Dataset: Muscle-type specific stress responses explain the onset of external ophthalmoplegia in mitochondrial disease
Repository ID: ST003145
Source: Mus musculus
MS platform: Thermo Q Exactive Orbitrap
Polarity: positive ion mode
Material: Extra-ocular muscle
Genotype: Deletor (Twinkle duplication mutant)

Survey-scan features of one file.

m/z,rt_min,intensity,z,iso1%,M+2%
215.016,13.47,1.2e5,-,-,-
118.082,13.49,1.4e5,-,-,-
59.061,13.51,1.4e6,-,-,-
104.071,13.51,1.2e6,-,-,-
334.874,13.51,2.8e5,-,-,-
396.848,13.51,1.3e5,-,-,-
118.082,13.51,1.1e5,-,-,-
329.005,13.53,4.7e5,1,10,-
486.063,13.53,2.3e5,-,-,-
118.091,13.53,1.3e5,-,-,-
508.045,13.53,1.3e5,-,-,-
480.857,13.53,1.3e5,-,-,-
384.967,13.53,1.1e5,-,-,-
464.081,13.55,4.4e5,1,21,-
236.998,13.55,3.1e5,-,-,-
122.006,13.55,1.3e5,-,-,-
280.962,13.55,9.4e4,-,-,-
250.892,13.57,1.7e6,-,-,-
290.884,13.57,1.3e6,-,-,-
356.856,13.57,4.3e5,-,-,-
268.902,13.57,3.0e5,-,-,-
396.875,13.57,1.8e5,-,-,-
542.857,13.57,1.7e5,-,-,-
224.913,13.57,1.7e5,-,-,-
252.890,13.57,1.5e5,-,-,-
292.882,13.57,1.0e5,-,-,-
104.071,13.59,1.0e6,-,-,-
258.980,13.59,1.5e5,-,-,-
374.893,13.59,1.0e5,-,-,-
144.921,13.59,9.3e4,-,-,-
128.950,13.61,2.1e5,-,-,-
228.910,13.63,3.6e5,-,-,-
312.892,13.64,4.8e5,-,-,-
220.896,13.64,2.9e5,-,-,-
242.879,13.64,2.7e5,-,-,-
148.133,13.64,2.0e5,-,-,-
282.871,13.64,1.5e5,-,-,-
418.856,13.64,1.1e5,-,-,-
202.886,13.66,2.9e5,-,-,-
372.830,13.66,1.6e5,-,-,-
290.910,13.66,1.6e5,-,-,-
144.922,13.66,1.0e5,-,-,-
144.923,13.66,9.8e4,-,-,-
144.933,13.68,9.3e4,-,-,-
186.918,13.72,1.8e5,-,-,-
180.904,13.74,7.2e5,-,-,-
306.858,13.74,5.8e5,-,-,-
84.911,13.76,1.4e5,-,-,-
412.848,13.76,1.1e5,-,-,-
144.934,13.76,1.0e5,-,-,-
266.866,13.78,1.2e6,-,-,-
80.954,13.78,4.3e5,-,-,-
212.118,13.78,1.6e5,-,-,-
218.896,13.78,1.4e5,-,-,-
178.903,13.78,1.2e5,-,-,-
558.831,13.78,9.7e4,-,-,-
328.866,13.80,3.1e5,-,-,-
218.860,13.82,2.1e5,-,-,-
236.870,13.82,1.7e5,-,-,-
350.848,13.82,1.5e5,-,-,-
388.804,13.82,1.2e5,-,-,-
59.061,13.84,1.2e6,-,-,-
268.864,13.84,2.1e5,-,-,-
258.852,13.84,1.5e5,-,-,-
284.876,13.84,1.5e5,-,-,-
252.972,13.84,1.0e5,-,-,-
400.941,13.84,9.3e4,-,-,-
160.894,13.86,1.1e5,-,-,-
574.805,13.86,9.4e4,-,-,-
158.922,13.88,5.8e5,-,-,-
80.954,13.88,5.5e5,-,-,-
81.045,13.90,3.0e5,-,-,-
122.946,13.92,8.7e5,-,-,-
58.065,13.92,2.3e5,-,-,-
306.884,13.92,1.7e5,-,-,-
366.822,13.92,1.7e5,-,-,-
308.091,13.92,1.5e5,-,-,-
282.840,13.94,1.9e6,1,3,23
196.878,13.94,8.4e5,-,-,-
322.832,13.94,5.8e5,-,-,-
176.165,13.94,5.4e5,1,13,-
202.892,13.94,3.5e5,-,-,-
147.076,13.94,3.0e5,-,-,-
162.112,13.94,2.6e5,-,-,-
134.081,13.94,1.9e5,-,-,-
274.826,13.94,1.8e5,-,-,-
428.822,13.94,1.6e5,-,-,-
160.908,13.94,1.6e5,-,-,-
404.777,13.94,1.3e5,-,-,-
204.123,13.94,1.2e5,-,-,-
349.054,13.94,1.1e5,-,-,-
244.884,13.96,3.2e5,-,-,-
234.870,13.96,1.2e5,-,-,-
198.876,13.96,1.1e5,-,-,-
324.830,13.96,1.0e5,-,-,-
138.919,13.98,7.2e5,-,-,-
268.946,14.00,9.8e4,-,-,-
176.885,14.02,1.4e5,-,-,-
420.751,14.02,1.4e5,-,-,-
160.910,14.02,1.0e5,-,-,-
